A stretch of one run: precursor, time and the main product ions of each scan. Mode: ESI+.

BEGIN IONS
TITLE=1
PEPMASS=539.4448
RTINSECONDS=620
99.114 4
127.040 4
135.119 4
157.122 4
226.951 4
227.145 12
281.299 5
282.279 15
283.279 10
299.301 4
537.266 6
537.414 5
537.537 5
539.446 100
END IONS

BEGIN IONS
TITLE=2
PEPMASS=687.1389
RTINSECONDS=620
99.080 3
117.091 3
175.134 2
247.830 3
273.189 3
389.251 3
409.265 3
447.288 3
505.335 2
679.462 4
685.152 5
685.437 55
685.539 3
687.138 100
END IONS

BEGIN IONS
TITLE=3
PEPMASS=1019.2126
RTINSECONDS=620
87.044 2
389.251 2
447.296 2
621.416 3
679.464 3
737.501 4
795.550 3
853.587 2
1015.722 2
1016.227 10
1016.732 12
1017.236 8
1017.687 10
1019.211 100
END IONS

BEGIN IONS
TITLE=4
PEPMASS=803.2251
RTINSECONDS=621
87.044 6
115.076 4
175.136 4
262.249 5
313.202 4
363.913 6
505.335 4
679.461 5
799.602 16
800.613 10
800.893 7
801.236 14
801.578 27
803.220 100
END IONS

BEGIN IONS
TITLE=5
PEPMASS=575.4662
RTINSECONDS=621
177.135 7
249.148 78
250.150 19
263.155 12
298.351 7
310.174 9
335.187 9
337.109 11
572.448 7
573.170 12
573.291 10
573.364 36
573.439 13
575.471 100
END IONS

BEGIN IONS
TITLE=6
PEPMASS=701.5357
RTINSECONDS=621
87.044 13
117.090 8
386.242 10
389.221 12
417.261 76
418.262 16
630.550 10
698.448 29
698.549 18
698.948 35
699.468 35
699.538 17
699.968 14
701.535 100
END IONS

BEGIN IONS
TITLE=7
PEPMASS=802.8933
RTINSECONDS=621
283.268 8
389.249 7
507.373 6
611.419 4
737.502 7
796.542 4
799.587 9
799.644 5
799.930 5
800.544 14
800.629 6
800.903 4
801.238 26
802.886 100
END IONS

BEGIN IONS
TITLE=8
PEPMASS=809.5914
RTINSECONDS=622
211.098 9
283.264 18
284.266 14
507.372 6
529.349 18
742.531 6
791.529 6
805.528 17
805.603 7
806.548 9
807.584 8
807.622 9
807.872 7
809.590 100
END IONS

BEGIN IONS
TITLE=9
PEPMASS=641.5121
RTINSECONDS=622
81.034 11
214.100 9
233.079 10
301.179 36
302.182 11
319.194 9
337.100 9
338.114 10
553.444 10
637.922 10
638.556 9
639.403 9
639.493 14
641.510 100
END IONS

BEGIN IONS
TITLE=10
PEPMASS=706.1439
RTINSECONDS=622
365.132 54
366.141 10
397.267 10
417.264 11
418.271 12
686.803 22
687.141 28
702.538 14
703.553 20
704.157 11
704.495 24
704.549 12
704.599 10
706.148 100
END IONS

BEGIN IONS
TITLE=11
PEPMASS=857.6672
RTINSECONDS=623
283.265 3
545.345 3
597.405 5
599.438 3
803.217 4
853.604 6
853.660 6
853.709 6
854.572 4
854.659 6
855.447 3
855.658 11
855.896 4
857.666 100
END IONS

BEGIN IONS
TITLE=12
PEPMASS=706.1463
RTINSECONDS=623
87.045 5
365.135 32
366.147 8
389.255 6
418.273 11
686.810 8
687.136 18
687.471 9
702.538 7
703.534 6
703.825 10
704.149 11
704.500 15
706.148 100
END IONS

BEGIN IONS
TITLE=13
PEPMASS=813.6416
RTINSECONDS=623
87.043 6
101.068 6
117.092 4
343.214 4
511.418 5
527.312 4
529.348 8
530.357 7
742.527 8
809.597 26
810.593 42
811.603 35
812.065 6
813.642 100
END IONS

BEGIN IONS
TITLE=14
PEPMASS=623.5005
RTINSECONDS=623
222.976 6
264.157 6
293.202 6
311.197 26
312.198 11
540.980 6
574.365 6
575.364 7
620.375 28
620.437 7
620.460 10
621.417 16
621.506 7
623.503 100
END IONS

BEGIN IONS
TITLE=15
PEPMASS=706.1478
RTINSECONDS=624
81.031 5
87.043 7
117.092 6
305.876 5
365.138 26
686.813 8
687.132 8
687.473 4
702.539 8
703.540 8
703.811 14
704.150 11
704.485 16
706.147 100
END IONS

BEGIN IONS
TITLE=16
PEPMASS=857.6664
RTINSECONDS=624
81.030 4
283.264 6
284.267 3
569.342 4
599.425 3
718.592 3
802.895 3
803.555 6
853.590 8
853.655 8
854.636 8
854.714 6
855.658 12
857.670 100
END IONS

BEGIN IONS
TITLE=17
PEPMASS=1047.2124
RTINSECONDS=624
87.046 7
341.194 3
677.447 3
1018.710 5
1019.210 3
1019.705 4
1023.695 3
1043.263 3
1043.751 3
1044.242 14
1044.743 15
1045.234 11
1045.649 4
1047.207 100
END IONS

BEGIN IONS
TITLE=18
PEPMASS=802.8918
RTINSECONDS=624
273.175 5
389.249 4
447.299 5
467.313 5
505.331 5
545.369 4
583.398 4
621.424 5
641.934 4
799.579 8
800.555 7
800.618 6
801.240 13
802.889 100
END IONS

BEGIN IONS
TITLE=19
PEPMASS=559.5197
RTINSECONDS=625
117.097 1
158.975 2
165.127 1
244.034 1
255.231 3
315.286 1
473.220 1
515.317 2
516.303 1
538.316 1
557.372 2
557.434 3
557.457 3
559.521 100
END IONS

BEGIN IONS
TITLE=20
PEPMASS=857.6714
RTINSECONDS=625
283.266 5
284.272 4
571.404 2
597.412 2
599.438 3
802.905 3
803.225 6
803.564 5
853.547 3
853.631 7
854.652 7
854.720 5
855.647 8
857.674 100
END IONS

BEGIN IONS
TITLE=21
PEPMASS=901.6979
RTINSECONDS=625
117.093 3
283.267 3
284.265 5
615.423 3
617.435 2
897.625 4
897.678 9
897.743 5
898.682 7
898.740 4
899.119 3
899.689 10
900.147 5
901.697 100
END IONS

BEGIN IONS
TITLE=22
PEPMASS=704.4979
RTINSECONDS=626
81.032 23
87.045 41
117.089 37
365.137 100
395.270 25
417.261 51
418.262 34
447.296 21
505.339 20
679.466 22
701.534 58
702.498 22
702.539 26
704.490 89
END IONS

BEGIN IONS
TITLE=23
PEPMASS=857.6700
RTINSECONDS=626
283.265 6
598.420 3
670.452 2
694.532 4
802.879 3
803.223 5
803.558 2
853.555 3
853.645 7
853.723 2
854.541 2
854.649 7
855.645 7
857.672 100
END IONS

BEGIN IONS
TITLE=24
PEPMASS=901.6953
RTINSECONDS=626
87.047 4
283.264 7
284.266 5
337.105 3
559.516 6
615.446 3
897.677 9
897.735 5
898.699 9
899.623 8
899.691 13
899.974 4
900.130 3
901.695 100
END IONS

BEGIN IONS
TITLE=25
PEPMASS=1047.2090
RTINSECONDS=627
87.045 6
563.386 2
679.457 2
823.551 2
1010.690 2
1023.618 2
1023.701 4
1024.192 5
1024.690 5
1044.232 14
1044.652 2
1044.725 18
1045.237 18
1047.212 100
END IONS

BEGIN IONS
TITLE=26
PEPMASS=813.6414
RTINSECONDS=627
283.262 3
284.264 2
344.904 2
357.244 2
791.541 3
809.604 4
809.705 2
810.570 4
810.633 4
810.695 3
811.172 2
811.611 14
811.713 3
813.643 100
END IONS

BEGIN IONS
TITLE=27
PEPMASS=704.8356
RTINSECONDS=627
87.045 52
244.167 23
267.177 27
325.222 24
365.138 100
389.253 23
395.256 20
417.263 29
447.292 21
554.367 25
621.423 23
701.527 60
702.512 34
704.833 42
END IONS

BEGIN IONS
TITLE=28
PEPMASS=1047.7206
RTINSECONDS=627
87.045 5
175.133 4
186.122 2
679.470 2
851.567 2
1023.698 2
1024.192 4
1043.677 1
1044.232 13
1044.728 10
1045.118 2
1045.233 16
1045.756 9
1047.719 100
END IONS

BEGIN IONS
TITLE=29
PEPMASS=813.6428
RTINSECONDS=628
87.041 2
101.069 2
283.266 4
497.325 2
501.279 2
529.355 2
555.384 2
557.403 2
809.599 3
809.698 3
810.607 4
810.682 2
811.614 12
813.645 100
END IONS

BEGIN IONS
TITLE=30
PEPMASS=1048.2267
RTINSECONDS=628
87.044 6
99.082 4
737.503 2
853.604 2
1023.713 3
1024.198 3
1024.708 2
1044.226 9
1044.730 10
1045.240 11
1045.744 10
1046.249 5
1046.708 70
1048.229 100
END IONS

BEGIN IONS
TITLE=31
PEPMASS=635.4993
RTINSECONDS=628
101.070 67
217.115 5
282.220 5
282.277 21
299.310 8
325.191 7
351.231 46
352.237 21
632.418 18
633.344 7
633.404 9
633.450 7
633.497 14
635.502 100
END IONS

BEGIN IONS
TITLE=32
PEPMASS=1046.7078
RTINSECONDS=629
87.045 8
99.081 3
621.413 5
737.504 4
796.546 3
995.183 4
1023.697 6
1024.197 8
1024.703 4
1042.781 4
1043.261 3
1044.228 26
1044.728 30
1046.708 100
END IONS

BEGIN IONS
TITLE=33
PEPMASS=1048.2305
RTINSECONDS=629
117.090 2
621.412 2
679.462 3
1023.698 3
1024.200 3
1024.708 2
1027.715 2
1044.230 12
1044.724 19
1045.247 20
1045.750 14
1046.250 11
1046.707 64
1048.227 100
END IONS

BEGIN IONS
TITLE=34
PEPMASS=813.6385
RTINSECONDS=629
101.069 2
276.842 2
283.263 4
284.266 3
701.508 2
702.530 2
809.610 3
809.698 3
810.599 3
810.705 2
811.607 6
811.728 2
812.065 4
813.642 100
END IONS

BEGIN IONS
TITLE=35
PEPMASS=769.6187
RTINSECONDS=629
101.074 3
283.267 3
485.302 4
559.521 3
702.521 3
706.589 3
765.510 3
765.610 2
766.494 4
766.574 2
766.608 4
766.650 4
767.577 12
769.614 100
END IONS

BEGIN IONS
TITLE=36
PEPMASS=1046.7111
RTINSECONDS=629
87.045 11
117.089 4
175.135 4
621.417 4
679.461 4
737.496 6
1023.682 7
1024.195 10
1024.727 8
1027.742 3
1044.226 25
1044.738 19
1044.807 4
1046.705 100
END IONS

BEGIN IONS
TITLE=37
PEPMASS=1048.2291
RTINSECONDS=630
87.044 4
737.501 2
795.552 2
853.595 3
1023.686 3
1024.192 2
1044.224 9
1044.721 13
1045.238 13
1045.747 19
1046.257 12
1046.541 2
1046.705 53
1048.228 100
END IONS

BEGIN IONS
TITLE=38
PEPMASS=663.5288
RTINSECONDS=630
101.073 4
263.089 3
267.122 13
311.297 4
375.247 3
379.259 60
380.265 10
497.274 3
581.381 3
660.510 5
661.445 11
661.534 39
661.944 4
663.533 100
END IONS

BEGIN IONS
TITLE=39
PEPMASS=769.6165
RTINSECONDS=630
283.261 2
284.269 2
389.270 2
469.276 2
485.323 2
702.525 2
706.607 2
765.600 3
765.661 3
766.543 2
766.605 8
767.522 2
767.591 16
769.614 100
END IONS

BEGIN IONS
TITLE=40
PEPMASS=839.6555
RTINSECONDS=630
309.286 5
553.355 3
581.423 4
583.429 3
679.529 3
821.055 3
835.647 3
835.716 4
836.538 3
836.644 6
836.677 5
837.512 3
837.643 6
839.657 100
END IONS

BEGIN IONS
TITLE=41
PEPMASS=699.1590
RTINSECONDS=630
99.080 33
117.091 29
175.130 28
267.182 27
273.187 24
363.250 23
417.260 100
438.289 33
467.315 25
505.338 26
563.376 26
621.419 27
695.544 23
696.466 25
END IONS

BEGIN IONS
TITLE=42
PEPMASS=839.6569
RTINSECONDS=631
87.043 2
101.070 4
309.281 3
311.194 2
527.335 2
581.381 2
835.636 4
835.705 3
836.574 4
836.639 6
836.690 4
837.655 9
837.922 2
839.656 100
END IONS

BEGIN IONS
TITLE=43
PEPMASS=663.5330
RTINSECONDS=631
267.120 21
311.292 13
379.213 8
379.261 50
380.265 12
381.269 8
385.271 15
660.449 9
660.490 8
661.347 7
661.490 17
661.534 31
661.949 12
663.528 100
END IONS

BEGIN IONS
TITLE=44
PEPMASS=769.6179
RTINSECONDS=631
283.267 2
284.268 1
441.327 2
481.324 2
485.326 2
487.304 3
699.970 2
765.607 3
765.888 2
766.525 2
766.600 4
767.587 7
768.017 2
769.615 100
END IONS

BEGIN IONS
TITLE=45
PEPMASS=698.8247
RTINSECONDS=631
87.046 37
117.091 33
186.124 32
215.148 31
325.221 35
363.242 20
389.243 21
417.263 100
418.268 22
438.283 21
447.290 23
505.333 22
695.521 23
696.478 39
END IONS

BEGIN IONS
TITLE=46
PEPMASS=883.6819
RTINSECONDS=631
309.281 4
597.408 6
598.423 3
599.435 4
879.584 5
879.644 7
880.263 5
880.599 3
880.664 7
880.732 5
880.924 4
881.602 4
881.676 15
883.685 100
END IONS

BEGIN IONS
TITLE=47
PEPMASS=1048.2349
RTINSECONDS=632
87.044 2
621.421 2
737.504 3
911.630 3
1023.695 2
1027.715 2
1044.228 5
1044.727 6
1045.254 16
1045.756 14
1046.258 12
1046.565 2
1046.710 23
1048.231 100
END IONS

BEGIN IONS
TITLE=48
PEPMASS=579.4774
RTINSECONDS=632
157.097 2
161.141 3
210.116 3
295.205 42
296.210 4
365.141 3
465.167 3
523.521 2
561.556 2
576.431 7
577.277 3
577.411 3
577.497 3
579.477 100
END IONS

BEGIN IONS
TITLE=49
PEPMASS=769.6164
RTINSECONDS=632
283.261 4
363.182 1
482.346 1
487.315 1
706.597 2
765.597 3
765.680 1
766.565 2
766.594 2
766.672 2
766.797 1
767.592 7
768.036 1
769.619 100
END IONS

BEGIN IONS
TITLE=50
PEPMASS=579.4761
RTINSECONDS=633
87.046 3
135.118 2
256.023 1
295.206 27
296.212 6
305.866 2
474.967 1
559.365 2
561.570 2
576.347 2
576.416 4
577.436 2
577.487 2
579.475 100
END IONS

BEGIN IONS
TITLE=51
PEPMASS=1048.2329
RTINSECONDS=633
117.089 2
621.419 2
737.507 2
795.543 2
853.592 2
911.630 1
969.682 2
1044.230 3
1044.726 4
1045.256 10
1045.746 10
1046.260 7
1046.709 20
1048.233 100
END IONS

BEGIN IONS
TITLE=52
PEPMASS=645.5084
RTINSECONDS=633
291.230 5
305.177 10
305.207 6
333.202 80
334.211 19
335.208 5
337.107 11
642.447 12
642.488 7
642.525 6
642.769 12
643.079 5
643.525 13
645.507 100
END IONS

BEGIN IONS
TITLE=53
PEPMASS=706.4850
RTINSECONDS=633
99.080 2
117.090 2
233.176 2
305.870 3
365.136 4
389.258 3
438.295 2
467.311 2
563.378 2
621.416 3
679.461 2
704.498 4
704.834 8
706.485 100
END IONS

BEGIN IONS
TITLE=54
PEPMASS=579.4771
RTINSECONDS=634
81.032 2
82.034 4
198.091 2
273.181 2
295.203 15
296.210 15
309.235 4
310.307 3
341.013 3
472.965 3
512.970 3
576.411 5
577.306 3
579.478 100
END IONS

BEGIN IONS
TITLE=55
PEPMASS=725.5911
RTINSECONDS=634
401.227 5
411.366 3
685.433 18
686.445 10
687.447 3
706.151 17
706.487 25
706.821 13
707.155 7
722.653 3
723.472 4
723.575 14
723.838 4
725.591 100
END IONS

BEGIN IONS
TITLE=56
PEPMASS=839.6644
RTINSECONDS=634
87.043 3
309.280 3
557.394 2
581.426 3
667.526 2
835.642 4
835.712 2
836.553 3
836.640 6
836.705 3
837.243 3
837.656 9
837.929 3
839.658 100
END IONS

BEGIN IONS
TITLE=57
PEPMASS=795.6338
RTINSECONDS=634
99.080 3
117.092 3
438.292 3
438.794 3
447.288 3
481.330 3
485.289 4
496.333 3
513.329 3
679.458 3
791.681 4
793.488 15
793.601 6
795.632 100
END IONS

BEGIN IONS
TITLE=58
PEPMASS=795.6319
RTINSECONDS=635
447.293 3
485.294 3
486.305 2
513.364 3
539.439 2
679.470 3
747.486 5
791.615 3
792.032 3
792.558 3
793.492 24
793.589 4
793.623 6
795.631 100
END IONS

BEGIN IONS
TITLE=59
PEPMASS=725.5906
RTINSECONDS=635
87.042 4
401.237 3
411.365 6
685.449 12
686.440 9
706.147 19
706.491 15
706.819 11
707.155 4
723.169 4
723.483 5
723.573 8
723.836 4
725.589 100
END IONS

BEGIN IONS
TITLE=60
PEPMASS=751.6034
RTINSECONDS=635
469.323 4
617.509 4
706.154 5
706.491 5
727.488 4
747.585 7
748.499 9
748.586 9
749.033 5
749.518 11
749.575 13
749.630 10
749.837 11
751.604 100
END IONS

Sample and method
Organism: Homo sapiens
MS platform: maXis
Sample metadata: material: feces
Data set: Danone fermentation study
Accession: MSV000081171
